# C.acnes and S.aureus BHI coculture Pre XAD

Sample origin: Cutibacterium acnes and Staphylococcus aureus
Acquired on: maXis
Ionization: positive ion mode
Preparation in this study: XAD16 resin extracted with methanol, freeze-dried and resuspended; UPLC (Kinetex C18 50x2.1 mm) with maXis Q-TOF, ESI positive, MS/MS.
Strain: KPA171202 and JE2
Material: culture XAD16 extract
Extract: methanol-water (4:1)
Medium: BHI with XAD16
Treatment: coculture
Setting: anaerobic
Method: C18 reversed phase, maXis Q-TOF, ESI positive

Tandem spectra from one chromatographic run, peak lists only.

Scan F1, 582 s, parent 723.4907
495.2664: 0.364
496.2698: 0.126
551.3285: 0.392
552.3334: 0.150
607.3915: 0.278
608.3936: 0.126
663.4550: 0.160
664.4575: 0.082
685.4358: 1.000
686.4405: 0.267

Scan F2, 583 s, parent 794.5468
132.1011: 0.210
495.2672: 0.712
496.2683: 0.332
551.3291: 0.955
552.3308: 0.384
607.3907: 1.000
608.3956: 0.477
663.4580: 0.583
664.4572: 0.310
665.4588: 0.111

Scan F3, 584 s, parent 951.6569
115.0727: 0.007
157.1220: 0.025
158.1294: 0.007
294.2138: 0.008
685.4260: 0.006
948.7158: 0.007
949.6427: 0.012
951.6602: 1.000

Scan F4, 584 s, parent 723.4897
495.2662: 0.383
496.2684: 0.117
551.3275: 0.429
552.3320: 0.123
607.3906: 0.315
608.3945: 0.101
663.4519: 0.141
664.4564: 0.078
685.4351: 1.000
686.4372: 0.263

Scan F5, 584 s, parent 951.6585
115.0752: 0.008
157.1215: 0.019
949.6361: 0.011
951.6580: 1.000

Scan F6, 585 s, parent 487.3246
157.1241: 0.036
170.0599: 0.050
232.9958: 0.021
313.1984: 0.020
353.2266: 0.025
371.2407: 0.021
444.3487: 0.052
447.2945: 0.026
485.3781: 0.023
487.3238: 1.000

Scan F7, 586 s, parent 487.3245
115.0742: 0.035
157.1218: 0.051
215.1593: 0.022
295.1841: 0.020
353.2258: 0.034
429.2753: 0.028
442.2208: 0.023
444.3449: 0.032
466.8050: 0.020
487.3254: 1.000

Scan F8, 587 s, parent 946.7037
115.0768: 0.114
117.0923: 0.103
157.1229: 1.000
158.1296: 0.046
215.1651: 0.209
233.1744: 0.096
273.2066: 0.058
283.1548: 0.035
291.2212: 0.045
946.6937: 0.146

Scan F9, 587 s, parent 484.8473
99.0793: 0.175
157.1230: 1.000
170.0581: 0.220
197.0896: 0.183
227.0262: 0.182
295.1858: 0.297
353.2279: 0.230
371.2425: 0.183
429.2846: 0.408
483.3363: 0.172

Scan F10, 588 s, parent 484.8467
97.0671: 0.308
157.1219: 1.000
227.0176: 0.265
233.1706: 0.629
313.2051: 0.271
353.2312: 0.345
371.2419: 0.271
429.2870: 0.276
483.2454: 0.271
483.3228: 0.305

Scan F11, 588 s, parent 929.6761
115.0740: 0.245
117.0900: 0.066
157.1223: 1.000
158.1224: 0.072
215.1646: 0.106
263.1329: 0.082
266.1090: 0.069
267.1588: 0.082
267.2670: 0.065
686.4222: 0.077

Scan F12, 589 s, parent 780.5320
118.0880: 0.186
439.2049: 0.151
495.2664: 0.964
496.2724: 0.290
551.3275: 0.974
552.3329: 0.378
607.3916: 1.000
608.3932: 0.405
663.4505: 0.678
664.4568: 0.320

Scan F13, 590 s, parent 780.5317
118.0852: 0.186
439.2069: 0.118
495.2652: 0.630
496.2665: 0.300
551.3273: 1.000
552.3287: 0.292
607.3892: 0.850
608.3917: 0.335
663.4540: 0.463
664.4562: 0.233

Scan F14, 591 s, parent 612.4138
117.0900: 0.125
175.1334: 0.325
182.0818: 0.083
233.1749: 0.144
291.2156: 0.075
292.2209: 0.105
313.2117: 0.092
330.2086: 0.100
389.2493: 0.083
612.4125: 1.000

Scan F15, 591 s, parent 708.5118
219.1059: 0.110
439.2035: 0.129
495.2645: 1.000
496.2632: 0.254
551.3268: 0.987
552.3273: 0.328
607.3865: 0.667
608.3918: 0.368
663.4541: 0.392
665.4573: 0.129

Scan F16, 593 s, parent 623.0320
393.9707: 0.217
413.9776: 0.130
415.9721: 0.126
455.9865: 0.184
475.9943: 0.208
477.9902: 0.411
540.0067: 1.000
541.0087: 0.117
558.0167: 0.306
623.0333: 0.956

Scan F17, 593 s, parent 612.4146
117.0921: 0.141
175.1323: 0.052
231.0937: 0.042
233.1746: 0.131
255.1571: 0.044
389.2481: 0.095
447.2916: 0.074
505.3330: 0.042
610.3617: 0.043
612.4143: 1.000

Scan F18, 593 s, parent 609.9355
117.0909: 1.000
175.1327: 0.962
186.1275: 0.286
233.1740: 0.816
331.2045: 0.217
447.2945: 0.208
505.3387: 0.285
563.3849: 0.208
608.3723: 0.226
608.4163: 0.241

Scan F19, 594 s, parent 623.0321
393.9710: 0.244
413.9767: 0.155
415.9742: 0.161
455.9876: 0.220
475.9949: 0.268
477.9903: 0.402
540.0067: 1.000
541.0099: 0.127
558.0173: 0.349
623.0335: 0.998

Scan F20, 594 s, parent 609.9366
117.0912: 0.698
175.1331: 1.000
233.1745: 0.841
313.1953: 0.461
389.2508: 0.784
447.2920: 0.365
505.3353: 0.605
548.3592: 0.251
607.3876: 0.270
608.3906: 0.345

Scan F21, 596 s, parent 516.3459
157.1257: 0.093
177.1615: 0.055
313.2694: 0.046
347.1423: 0.068
362.1904: 0.094
403.2031: 0.407
418.2473: 0.053
459.2710: 0.168
506.3413: 0.047
516.3462: 1.000

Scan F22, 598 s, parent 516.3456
157.1214: 0.136
215.1591: 0.074
347.1456: 0.071
353.2335: 0.060
403.2043: 0.404
404.2101: 0.055
429.2792: 0.063
459.2621: 0.149
487.3244: 0.052
516.3452: 1.000

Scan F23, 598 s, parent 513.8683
115.0742: 0.317
132.1054: 0.234
157.1226: 1.000
215.1589: 0.299
229.0562: 0.209
256.2629: 0.276
283.1256: 0.321
371.2423: 0.621
505.3252: 0.215
511.3892: 0.458

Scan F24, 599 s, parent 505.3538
157.1217: 1.000
158.1229: 0.252
215.1637: 0.212
295.1931: 0.183
353.2321: 0.267
371.2444: 0.251
411.2724: 0.219
429.2799: 0.289
485.3145: 0.229
503.4082: 0.194

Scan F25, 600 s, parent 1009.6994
115.0749: 0.008
157.1213: 0.066
158.1318: 0.008
215.1649: 0.023
233.1795: 0.007
244.1286: 0.006
273.2101: 0.007
302.0807: 0.005
313.1988: 0.007
1009.7021: 1.000

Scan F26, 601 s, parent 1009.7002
115.0778: 0.008
157.1227: 0.028
158.1226: 0.020
163.0780: 0.008
175.1271: 0.013
233.1758: 0.009
345.2271: 0.008
349.1985: 0.009
685.4295: 0.008
1009.7011: 1.000

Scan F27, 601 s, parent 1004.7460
99.0850: 0.072
115.0756: 0.145
117.0937: 0.060
157.1237: 1.000
175.1307: 0.129
215.1633: 0.214
233.1708: 0.190
273.2056: 0.161
339.2027: 0.085
1004.7400: 0.156

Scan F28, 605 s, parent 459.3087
95.0900: 0.021
182.0816: 0.020
189.1639: 0.023
267.1684: 0.022
355.0461: 0.021
361.1148: 0.023
401.2249: 0.023
418.1916: 0.025
457.3500: 0.657
459.3076: 1.000

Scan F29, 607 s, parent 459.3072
131.0891: 0.035
161.0256: 0.033
166.0489: 0.031
176.0395: 0.031
316.2393: 0.031
398.2271: 0.029
415.2492: 0.030
426.2329: 0.029
457.3507: 0.724
459.3091: 1.000

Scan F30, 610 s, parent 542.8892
115.0750: 0.155
157.1219: 1.000
215.1655: 0.168
256.2641: 0.173
295.1834: 0.158
353.2291: 0.204
371.2396: 0.289
429.2825: 0.264
487.3179: 0.155
540.5335: 0.347

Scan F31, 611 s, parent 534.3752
99.0792: 0.186
157.1232: 1.000
215.1668: 0.162
281.2936: 0.209
282.2779: 0.538
299.3078: 0.193
371.2396: 0.252
429.2788: 0.433
487.3202: 0.197
527.3546: 0.202

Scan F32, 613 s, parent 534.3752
115.0745: 0.162
157.1218: 1.000
215.1650: 0.239
233.1711: 0.105
282.2776: 0.326
295.1886: 0.176
353.2264: 0.137
371.2411: 0.209
429.2823: 0.207
487.3259: 0.157

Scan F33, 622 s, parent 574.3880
157.1210: 0.215
185.0770: 0.089
215.1618: 0.116
229.1499: 0.107
255.1625: 0.092
371.2470: 0.081
447.2890: 0.104
487.3195: 0.093
572.0280: 0.095
574.3909: 1.000

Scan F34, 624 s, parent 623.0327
393.9701: 0.240
413.9763: 0.133
415.9752: 0.144
455.9884: 0.192
475.9944: 0.236
477.9902: 0.389
540.0057: 1.000
541.0070: 0.137
558.0165: 0.320
623.0322: 0.948

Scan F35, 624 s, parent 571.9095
157.1224: 1.000
175.1346: 0.132
215.1639: 0.346
229.1534: 0.125
233.1763: 0.196
273.2083: 0.146
353.2296: 0.169
371.2414: 0.274
411.2734: 0.141
429.2831: 0.188

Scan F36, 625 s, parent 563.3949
157.1234: 0.560
282.2786: 1.000
299.3070: 0.643
310.3109: 0.827
327.3383: 0.270
371.2386: 0.198
429.2814: 0.314
560.5192: 0.653
561.4071: 0.203
561.5213: 0.214

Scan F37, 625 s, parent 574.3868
99.0820: 0.011
115.0760: 0.008
157.1222: 0.049
215.1636: 0.023
353.2269: 0.012
371.2361: 0.011
429.2814: 0.022
447.2936: 0.009
487.3270: 0.018
574.3867: 1.000

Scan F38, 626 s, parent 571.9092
115.0750: 0.164
117.0908: 0.158
157.1219: 1.000
175.1326: 0.117
215.1641: 0.293
295.1869: 0.119
353.2328: 0.149
371.2386: 0.199
429.2841: 0.203
487.3231: 0.155

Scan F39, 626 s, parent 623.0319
331.9534: 0.126
393.9704: 0.172
413.9750: 0.139
415.9716: 0.139
455.9878: 0.208
475.9933: 0.212
477.9891: 0.348
540.0069: 1.000
558.0159: 0.317
623.0318: 0.995

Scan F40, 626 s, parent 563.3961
157.1223: 1.000
215.1625: 0.225
282.2811: 0.779
299.3082: 0.414
310.3109: 0.426
327.3367: 0.415
429.2863: 0.223
560.4140: 0.183
560.5187: 0.947
561.5231: 0.191

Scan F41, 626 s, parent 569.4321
115.0762: 0.243
157.1220: 1.000
158.1279: 0.114
175.1366: 0.116
215.1637: 0.378
282.2809: 0.120
284.2922: 0.112
311.3084: 0.119
371.2443: 0.152
429.2787: 0.164

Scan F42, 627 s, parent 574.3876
157.1226: 0.035
215.1629: 0.020
295.1895: 0.009
353.2314: 0.010
371.2359: 0.011
411.2719: 0.010
429.2825: 0.022
487.3201: 0.007
545.3708: 0.007
574.3872: 1.000

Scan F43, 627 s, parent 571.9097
115.0748: 0.118
157.1218: 1.000
215.1655: 0.273
233.1727: 0.116
353.2278: 0.183
371.2392: 0.222
429.2839: 0.217
487.3158: 0.150
568.5641: 0.155
569.5687: 0.168

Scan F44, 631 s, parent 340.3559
102.0917: 0.122
134.0941: 0.155
158.1536: 0.057
225.1194: 0.068
266.1874: 0.099
267.1958: 0.083
293.1967: 0.066
294.1617: 0.057
338.2849: 1.000
340.3570: 0.957

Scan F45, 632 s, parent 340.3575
110.0614: 0.041
122.0707: 0.043
123.0399: 0.045
134.0977: 0.161
135.0998: 0.047
267.1951: 0.117
294.1624: 0.080
298.1663: 0.052
338.2838: 1.000
340.3582: 0.532

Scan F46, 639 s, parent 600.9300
115.0743: 0.184
117.0899: 0.202
157.1228: 1.000
206.1381: 0.171
215.1610: 0.405
233.1709: 0.225
371.2390: 0.232
372.2399: 0.153
417.2577: 0.142
545.3643: 0.135

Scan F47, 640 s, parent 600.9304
115.0764: 0.146
117.0927: 0.133
157.1225: 1.000
158.1273: 0.211
215.1645: 0.447
235.1612: 0.138
255.1531: 0.142
371.2369: 0.144
429.2801: 0.225
487.3255: 0.170

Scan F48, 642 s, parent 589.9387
157.1221: 0.790
213.0744: 0.133
215.1638: 0.193
273.2036: 0.144
295.1892: 0.229
353.2254: 0.141
371.2375: 0.170
429.2816: 0.189
587.4501: 0.158
587.5483: 1.000

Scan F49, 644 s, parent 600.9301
115.0765: 0.172
157.1218: 1.000
158.1256: 0.142
177.1184: 0.188
206.1399: 0.158
215.1644: 0.219
233.1739: 0.172
353.2279: 0.111
371.2431: 0.191
429.2824: 0.160

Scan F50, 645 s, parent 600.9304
157.1224: 1.000
175.1338: 0.114
177.1211: 0.166
206.1384: 0.142
215.1637: 0.311
233.1788: 0.126
353.2289: 0.118
371.2399: 0.115
429.2848: 0.213
487.3224: 0.145

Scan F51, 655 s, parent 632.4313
99.0867: 0.072
115.0814: 0.068
118.0976: 0.055
157.1211: 0.372
158.1347: 0.060
206.1390: 0.050
215.1642: 0.091
371.2333: 0.054
463.2748: 0.055
632.4271: 1.000

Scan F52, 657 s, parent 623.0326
393.9705: 0.215
413.9735: 0.157
415.9706: 0.172
455.9887: 0.219
475.9946: 0.226
477.9885: 0.498
540.0061: 1.000
541.0103: 0.195
558.0178: 0.311
623.0312: 0.956

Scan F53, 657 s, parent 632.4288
157.1225: 0.129
158.1276: 0.029
177.1197: 0.023
206.1381: 0.020
215.1646: 0.057
353.2238: 0.018
411.2750: 0.024
429.2869: 0.033
469.3072: 0.018
632.4290: 1.000

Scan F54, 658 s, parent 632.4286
115.0748: 0.019
157.1220: 0.072
177.1172: 0.017
206.1382: 0.012
215.1652: 0.033
273.2059: 0.011
371.2363: 0.016
411.2726: 0.011
429.2825: 0.012
632.4283: 1.000

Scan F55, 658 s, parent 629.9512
117.0923: 0.124
157.1227: 1.000
158.1263: 0.164
177.1216: 0.153
206.1413: 0.166
215.1626: 0.346
353.2302: 0.120
371.2383: 0.133
429.2826: 0.285
487.3231: 0.137

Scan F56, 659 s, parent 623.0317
351.9612: 0.104
393.9691: 0.221
413.9767: 0.182
415.9729: 0.128
455.9883: 0.194
475.9947: 0.235
477.9873: 0.337
540.0057: 1.000
558.0177: 0.303
623.0327: 0.948

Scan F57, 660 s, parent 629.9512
99.0832: 0.087
115.0752: 0.174
117.0907: 0.097
157.1225: 1.000
158.1266: 0.118
177.1186: 0.174
206.1411: 0.129
215.1657: 0.389
371.2365: 0.170
429.2824: 0.177

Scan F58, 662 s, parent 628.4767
115.0760: 0.181
157.1215: 1.000
177.1203: 0.179
215.1641: 0.466
233.1746: 0.179
273.2079: 0.115
371.2415: 0.231
429.2800: 0.237
487.3242: 0.160
545.3691: 0.154

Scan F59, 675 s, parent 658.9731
157.1226: 1.000
158.1283: 0.160
206.1353: 0.150
215.1644: 0.173
233.1729: 0.218
273.2016: 0.224
371.2378: 0.275
429.2783: 0.295
469.3253: 0.139
545.3811: 0.139

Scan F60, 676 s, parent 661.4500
115.0769: 0.038
157.1211: 0.124
158.1261: 0.020
177.1218: 0.023
215.1662: 0.081
295.1969: 0.030
371.2386: 0.030
372.2403: 0.030
429.2785: 0.032
661.4506: 1.000
